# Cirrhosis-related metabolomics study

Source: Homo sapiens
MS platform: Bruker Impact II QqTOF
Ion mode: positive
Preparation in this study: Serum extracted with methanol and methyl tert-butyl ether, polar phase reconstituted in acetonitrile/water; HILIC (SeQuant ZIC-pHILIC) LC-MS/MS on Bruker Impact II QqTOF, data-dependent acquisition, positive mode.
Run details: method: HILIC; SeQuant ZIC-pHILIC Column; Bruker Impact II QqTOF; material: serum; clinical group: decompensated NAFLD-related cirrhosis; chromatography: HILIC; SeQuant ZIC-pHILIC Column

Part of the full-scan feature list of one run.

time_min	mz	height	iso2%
17.39	1003.024	8.8e2	-
17.39	838.682	7.4e2	-
17.39	997.690	6.1e2	-
17.39	861.013	5.8e2	-
17.39	201.010	5.1e2	-
17.39	741.983	3.8e2	-
17.44	186.977	2.4e3	-
17.44	796.012	2.3e3	-
17.44	205.006	1.4e3	-
17.44	893.352	1.4e3	-
17.44	975.355	1.3e3	-
17.44	815.686	1.2e3	-
17.44	967.524	8.0e2	-
17.44	268.922	7.8e2	-
17.44	433.156	6.6e2	-
17.44	244.954	5.7e2	-
17.44	789.998	4.9e2	-
17.49	597.513	3.0e3	-
17.49	590.005	2.1e3	-
17.49	947.683	1.6e3	-
17.49	283.013	9.9e2	-
17.49	811.016	9.5e2	-
17.49	970.346	8.5e2	-
17.49	833.679	7.4e2	-
17.49	866.353	6.8e2	-
17.49	269.208	6.5e2	-
17.49	816.352	5.9e2	-
17.49	1003.361	4.5e2	-
17.49	490.964	4.2e2	-
17.55	672.509	3.1e3	-
17.55	1000.521	3.0e3	-
17.55	952.362	2.2e3	-
17.55	556.011	2.1e3	-
17.55	897.689	2.1e3	-
17.55	870.356	2.0e3	-
17.55	893.020	1.8e3	-
17.55	975.020	1.7e3	-
17.55	925.361	1.7e3	-
17.55	952.693	1.5e3	-
17.55	1002.353	1.3e3	-
17.55	975.692	1.1e3	-
17.55	925.694	1.1e3	-
17.55	993.510	1.1e3	-
17.55	866.017	1.1e3	-
17.55	898.356	8.0e2	-
17.55	948.360	7.8e2	-
17.55	970.683	7.1e2	-
17.55	228.984	6.2e2	-
17.60	104.980	2.1e3	-
17.60	979.693	1.9e3	-
17.60	920.351	1.7e3	-
17.60	865.684	1.5e3	-
17.60	920.686	1.3e3	-
17.60	269.122	1.2e3	-
17.60	104.964	1.1e3	-
17.60	893.689	8.7e2	-
17.60	268.902	8.2e2	-
17.60	529.024	7.3e2	-
17.60	913.001	7.1e2	-
17.60	997.680	7.0e2	-
17.60	597.191	6.4e2	-
17.60	921.022	6.4e2	-
17.60	146.020	6.2e2	-
17.60	83.046	5.6e2	-
17.60	679.204	5.6e2	-
17.65	268.978	2.2e3	-
17.65	911.510	1.3e3	-
17.65	870.690	1.2e3	-
17.65	915.681	7.9e2	-
17.65	543.984	7.5e2	-
17.65	707.982	6.0e2	-
17.65	426.988	3.9e2	-
17.70	666.996	1.6e3	-
17.70	590.506	9.4e2	-
17.70	943.016	8.9e2	-
17.70	888.348	8.9e2	-
17.70	104.950	7.3e2	-
17.70	788.685	5.4e2	-
17.75	747.503	1.7e3	-
17.75	502.995	1.3e3	-
17.75	163.035	8.3e2	-
17.75	919.509	7.3e2	-
17.75	447.019	5.5e2	-
17.75	557.001	4.9e2	-
17.80	749.000	1.2e3	-
17.80	755.511	8.4e2	-
17.80	986.007	7.0e2	-
17.84	128.955	5.9e2	-
17.84	888.683	5.0e2	-
17.84	822.494	4.7e2	-
17.89	698.992	1.0e3	-
17.89	896.993	8.9e2	-
17.89	978.995	7.9e2	-
17.94	769.005	2.1e3	-
17.94	728.001	1.9e3	-
17.94	814.984	1.5e3	-
17.94	810.007	1.4e3	-
17.99	686.999	1.8e3	-
18.04	940.994	2.1e3	-
18.04	926.981	1.9e3	-
18.04	721.976	1.0e3	-
18.09	874.966	2.1e3	-
18.09	188.954	1.6e3	-
18.09	748.961	1.2e3	-
18.09	956.970	1.0e3	-
18.09	736.970	9.9e2	-
18.09	688.967	9.6e2	-
18.09	818.976	8.1e2	-
18.09	852.972	8.0e2	-
18.09	180.980	4.2e2	-
18.13	860.952	1.9e3	-
18.13	106.951	1.4e3	-
18.13	502.952	1.3e3	-
18.13	666.960	1.3e3	-
18.13	584.954	1.2e3	-
18.13	890.940	8.9e2	-
18.13	703.958	5.0e2	-
18.18	726.937	3.0e3	-
18.18	712.923	2.2e3	-
18.18	808.938	1.9e3	-
18.18	630.957	1.7e3	-
18.18	352.959	1.6e3	-
18.18	384.948	1.3e3	-
18.18	876.927	1.3e3	-
18.18	452.938	1.1e3	-
18.18	846.942	1.1e3	-
18.18	420.946	1.1e3	-
18.18	824.913	9.4e2	-
18.18	892.903	7.9e2	-
18.18	862.907	7.4e2	-
18.23	518.924	2.0e3	-
18.23	794.923	2.0e3	-
18.23	600.931	1.5e3	-
18.23	682.930	1.4e3	-
18.23	742.909	1.2e3	-
18.23	780.907	9.6e2	-
18.23	728.934	9.3e2	-
18.23	400.921	7.2e2	-
18.23	779.940	6.2e2	-
18.23	360.957	6.1e2	-
18.28	630.918	3.1e3	-
18.28	578.903	2.3e3	-
18.28	660.906	1.9e3	-
18.28	728.894	1.7e3	-
18.28	368.935	1.7e3	-
18.28	496.900	1.6e3	-
18.28	698.915	1.3e3	-
18.28	436.921	9.8e2	-
18.28	714.878	7.1e2	-
18.33	466.911	2.8e3	-
18.33	564.887	2.5e3	-
18.33	646.892	1.6e3	-
18.33	534.901	1.4e3	-
18.33	810.899	9.7e2	-
18.33	288.929	9.2e2	-
18.33	468.909	8.9e2	-
18.33	796.883	8.7e2	-
18.33	594.880	7.8e2	-
18.38	302.904	2.7e3	-
18.38	534.896	2.0e3	-
18.38	616.903	1.3e3	-
18.38	632.877	8.1e2	-
18.38	484.884	5.6e2	-
18.38	416.895	4.6e2	-
18.42	398.923	2.9e3	-
18.42	204.928	1.9e3	-
18.42	482.886	1.4e3	-
18.42	550.872	1.3e3	-
18.42	452.896	1.2e3	-
18.42	414.898	1.0e3	-
18.42	662.862	8.8e2	-
18.42	676.882	8.0e2	-
18.42	304.902	6.4e2	-
18.42	272.915	6.0e2	-
18.42	520.883	5.8e2	-
18.47	332.894	1.3e3	-
18.47	384.907	1.3e3	-
18.47	318.879	1.0e3	-
18.47	566.890	8.5e2	-
18.47	288.888	8.0e2	-
18.47	140.068	6.9e2	-
18.47	468.868	6.9e2	-
18.47	370.892	4.9e2	-
18.50	400.882	9.4e2	-
18.50	580.863	6.9e2	-
18.52	220.901	1.1e3	-
18.52	376.931	6.2e2	-
18.52	156.043	2.7e3	-
18.52	124.923	9.8e2	-
18.52	112.896	4.0e2	-
18.54	236.915	8.1e2	-
18.58	564.889	5.1e2	-
18.59	82.026	6.5e2	-
18.59	90.977	6.5e2	-
18.60	534.898	4.8e2	-
18.61	73.064	5.0e2	-
18.64	217.038	5.6e2	-
18.65	177.007	4.3e2	-
18.68	311.199	4.6e2	-
18.68	158.997	4.8e2	-
